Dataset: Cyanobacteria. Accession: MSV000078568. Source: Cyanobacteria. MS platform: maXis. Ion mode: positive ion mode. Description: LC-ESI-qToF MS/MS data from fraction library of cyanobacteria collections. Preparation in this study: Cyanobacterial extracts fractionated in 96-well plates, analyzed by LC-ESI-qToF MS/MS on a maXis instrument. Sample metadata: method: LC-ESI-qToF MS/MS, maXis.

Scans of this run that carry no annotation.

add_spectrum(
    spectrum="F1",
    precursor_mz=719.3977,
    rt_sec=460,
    ions=[(153.126,50),(285.238,86),(343.135,53),(561.447,85),(562.453,83),(599.447,80),(683.178,58),(716.258,58),(717.129,55),(719.395,1000)]
)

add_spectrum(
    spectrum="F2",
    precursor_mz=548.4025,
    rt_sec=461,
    ions=[(137.092,94),(246.218,243),(291.195,169),(361.135,98),(425.348,126),(545.299,145),(545.400,1000),(546.168,99),(546.404,526),(548.404,169)]
)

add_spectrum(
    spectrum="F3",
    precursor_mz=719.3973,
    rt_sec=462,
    ions=[(259.216,51),(285.242,79),(561.453,82),(599.443,70),(617.448,42),(619.445,40),(683.176,41),(717.146,46),(717.217,56),(719.398,1000)]
)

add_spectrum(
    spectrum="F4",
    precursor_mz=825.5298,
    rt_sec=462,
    ions=[(257.212,158),(313.277,183),(497.309,185),(821.501,221),(822.191,158),(822.379,165),(822.489,188),(823.143,183),(823.515,373),(825.529,1000)]
)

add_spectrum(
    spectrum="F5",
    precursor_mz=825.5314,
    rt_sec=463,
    ions=[(135.080,177),(211.106,89),(351.217,138),(407.204,93),(497.309,202),(821.498,183),(822.493,116),(823.127,275),(823.519,297),(825.533,1000)]
)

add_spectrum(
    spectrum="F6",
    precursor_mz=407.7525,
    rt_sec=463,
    ions=[(160.087,103),(184.027,136),(258.279,108),(281.181,111),(295.119,103),(305.677,126),(365.166,124),(371.188,101),(406.226,328),(407.753,1000)]
)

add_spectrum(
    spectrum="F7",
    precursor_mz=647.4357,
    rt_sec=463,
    ions=[(390.748,60),(415.433,58),(487.471,179),(532.188,62),(644.190,65),(644.299,90),(644.346,78),(645.168,105),(645.207,137),(647.433,1000)]
)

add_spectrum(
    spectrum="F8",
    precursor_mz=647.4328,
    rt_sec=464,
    ions=[(433.447,72),(452.452,44),(487.477,158),(487.573,45),(488.480,72),(609.202,49),(613.128,46),(645.191,94),(645.310,72),(647.432,1000)]
)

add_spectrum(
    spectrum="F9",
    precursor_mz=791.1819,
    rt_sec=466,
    ions=[(469.284,172),(719.222,192),(752.469,187),(755.209,420),(757.208,200),(758.206,215),(760.211,231),(788.163,197),(789.169,759),(791.188,1000)]
)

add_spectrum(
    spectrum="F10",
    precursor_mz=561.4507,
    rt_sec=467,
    ions=[(137.095,57),(277.212,86),(279.147,66),(379.781,72),(513.381,61),(554.749,64),(559.229,58),(559.283,66),(559.381,1000),(561.450,115)]
)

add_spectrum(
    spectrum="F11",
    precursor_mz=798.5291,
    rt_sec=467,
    ions=[(469.276,417),(541.294,208),(620.473,220),(766.499,280),(779.493,208),(795.197,687),(795.487,581),(796.191,492),(796.488,313),(798.528,1000)]
)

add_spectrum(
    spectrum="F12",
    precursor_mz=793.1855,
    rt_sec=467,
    ions=[(351.242,87),(408.318,93),(469.283,93),(493.798,73),(757.203,73),(789.152,185),(790.149,109),(791.180,681),(791.421,91),(793.188,1000)]
)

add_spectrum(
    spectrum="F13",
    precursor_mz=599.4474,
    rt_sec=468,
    ions=[(117.090,166),(149.121,157),(151.113,163),(222.096,247),(371.231,160),(380.339,224),(385.750,183),(596.333,163),(597.413,186),(599.445,1000)]
)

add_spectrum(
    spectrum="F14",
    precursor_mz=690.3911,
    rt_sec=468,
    ions=[(293.134,88),(321.176,85),(366.098,144),(511.396,89),(569.437,1000),(570.438,313),(687.091,87),(687.178,151),(688.182,113),(690.390,516)]
)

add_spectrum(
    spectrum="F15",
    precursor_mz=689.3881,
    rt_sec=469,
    ions=[(178.060,44),(223.138,54),(351.110,48),(511.400,66),(569.438,614),(570.438,289),(686.176,43),(687.122,47),(687.173,63),(689.386,1000)]
)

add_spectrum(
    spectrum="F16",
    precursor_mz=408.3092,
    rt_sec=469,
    ions=[(123.012,77),(134.027,74),(173.129,78),(189.006,73),(197.052,73),(209.045,73),(354.180,81),(365.163,136),(394.339,97),(408.307,1000)]
)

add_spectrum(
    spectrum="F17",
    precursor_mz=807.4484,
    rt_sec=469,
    ions=[(105.073,85),(495.289,87),(771.183,91),(804.241,127),(804.475,83),(805.161,131),(805.320,91),(805.436,100),(805.498,100),(807.446,1000)]
)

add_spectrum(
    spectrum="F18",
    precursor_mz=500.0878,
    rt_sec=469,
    ions=[(393.217,598),(407.024,647),(409.013,1000),(411.018,863),(457.320,647),(466.060,765),(482.161,716),(497.306,892),(498.035,608),(498.095,853)]
)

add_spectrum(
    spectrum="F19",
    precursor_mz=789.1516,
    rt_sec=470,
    ions=[(285.242,103),(752.152,93),(753.171,199),(755.188,201),(757.200,108),(759.209,100),(785.145,104),(787.152,760),(787.441,99),(789.152,1000)]
)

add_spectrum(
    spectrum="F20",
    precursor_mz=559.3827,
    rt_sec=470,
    ions=[(184.138,53),(211.211,56),(241.126,52),(297.084,56),(398.328,60),(421.786,55),(439.132,54),(518.612,56),(557.362,111),(559.379,1000)]
)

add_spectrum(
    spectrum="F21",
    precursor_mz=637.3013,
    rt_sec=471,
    ions=[(332.253,176),(333.261,161),(334.215,184),(501.237,201),(503.236,253),(519.251,190),(620.285,309),(621.285,188),(635.285,277),(637.298,1000)]
)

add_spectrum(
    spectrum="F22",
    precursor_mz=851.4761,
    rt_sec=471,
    ions=[(285.245,169),(629.474,300),(793.452,169),(814.141,205),(824.547,408),(849.137,167),(849.189,174),(849.400,169),(849.539,191),(851.475,1000)]
)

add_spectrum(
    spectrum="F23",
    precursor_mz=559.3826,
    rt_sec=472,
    ions=[(146.057,33),(177.117,29),(213.127,27),(224.171,33),(292.128,34),(429.221,27),(469.255,31),(513.374,34),(557.376,35),(559.381,1000)]
)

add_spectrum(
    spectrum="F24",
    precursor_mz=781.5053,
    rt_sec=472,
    ions=[(178.058,176),(441.246,418),(535.394,236),(579.313,240),(751.161,200),(779.133,148),(779.173,315),(779.399,229),(779.490,1000),(781.509,624)]
)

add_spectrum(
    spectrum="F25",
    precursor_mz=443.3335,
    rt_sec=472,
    ions=[(110.060,80),(142.938,92),(173.992,78),(341.162,84),(342.680,135),(348.190,96),(420.120,83),(441.314,207),(441.779,96),(443.333,1000)]
)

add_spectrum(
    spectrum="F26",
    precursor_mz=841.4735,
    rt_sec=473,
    ions=[(469.276,232),(541.302,188),(542.298,141),(677.420,269),(678.429,143),(719.431,178),(762.482,651),(763.492,245),(839.503,190),(841.472,1000)]
)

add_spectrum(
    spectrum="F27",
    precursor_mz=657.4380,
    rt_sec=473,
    ions=[(275.200,425),(276.206,276),(285.241,1000),(367.246,236),(389.127,258),(429.228,839),(621.186,262),(639.428,585),(640.427,433),(655.479,325)]
)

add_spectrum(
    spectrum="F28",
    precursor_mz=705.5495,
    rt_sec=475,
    ions=[(115.109,553),(167.086,487),(225.183,454),(236.096,546),(295.139,1000),(297.151,763),(331.108,928),(454.214,507),(569.432,520),(669.218,546)]
)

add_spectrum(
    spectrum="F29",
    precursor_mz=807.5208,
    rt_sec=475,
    ions=[(336.219,73),(399.068,71),(495.298,182),(496.292,121),(553.297,167),(769.246,82),(804.375,67),(805.183,127),(805.460,68),(807.520,1000)]
)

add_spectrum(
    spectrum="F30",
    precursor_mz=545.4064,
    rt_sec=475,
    ions=[(206.187,112),(227.241,152),(361.386,112),(365.304,104),(379.392,113),(380.401,102),(415.417,113),(463.390,201),(464.409,104),(545.400,1000)]
)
